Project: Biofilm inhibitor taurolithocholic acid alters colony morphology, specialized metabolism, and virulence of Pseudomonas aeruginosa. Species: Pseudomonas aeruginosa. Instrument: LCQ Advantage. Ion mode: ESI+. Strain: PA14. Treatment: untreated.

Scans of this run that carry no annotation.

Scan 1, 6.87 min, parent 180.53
# weak (<20%)
120.66 122.72 136.78 148.38 149.25 157.75 180.77
# strong (>20%)
104.87 162.78 166.31

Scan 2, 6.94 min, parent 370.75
# weak (<20%)
220.20 253.00 258.69 260.35 270.01 284.83 342.37 371.09
# strong (>20%)
352.91 354.70

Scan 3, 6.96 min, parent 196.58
# weak (<20%)
121.09 140.80 160.93 164.72 168.89 178.74 179.58 196.91
# strong (>20%)
163.60 181.40

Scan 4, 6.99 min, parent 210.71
# weak (<20%)
184.66
# strong (>20%)
90.85 126.32 137.09 148.89 174.79 178.72 192.79 196.39 211.00

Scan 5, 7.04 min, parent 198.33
# weak (<20%)
100.88 150.55 169.65 180.30 183.76
# strong (>20%)
112.69 113.87 165.60 183.15 198.00

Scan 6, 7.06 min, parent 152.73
# weak (<20%)
56.69 80.55 92.66 96.56 124.42 135.63 137.98 138.63 152.51
# strong (>20%)
134.73

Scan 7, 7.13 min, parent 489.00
# weak (<20%)
182.92 210.64 228.99 260.65 363.55 375.84 441.89 489.31
# strong (>20%)
278.85 373.85

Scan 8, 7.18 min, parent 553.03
# weak (<20%)
182.48 194.89 243.66 529.86 535.02
# strong (>20%)
324.97 325.79 342.82 440.24 553.03

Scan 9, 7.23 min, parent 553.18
# weak (<20%)
228.90 296.49 308.82
# strong (>20%)
324.86 325.91 342.99 439.90 440.91 534.85 553.25

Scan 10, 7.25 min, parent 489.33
# weak (<20%)
194.80 253.74 260.71 335.92 376.04 376.90
# strong (>20%)
278.78 373.84 375.12 489.03

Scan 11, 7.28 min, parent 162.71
# strong (>20%)
88.66 100.43 106.68 116.73 118.82 122.43 130.51 144.78 154.63 162.97

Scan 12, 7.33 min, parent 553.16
# weak (<20%)
343.76 440.93 483.94 521.88
# strong (>20%)
308.97 324.89 325.85 342.90 440.00 553.04
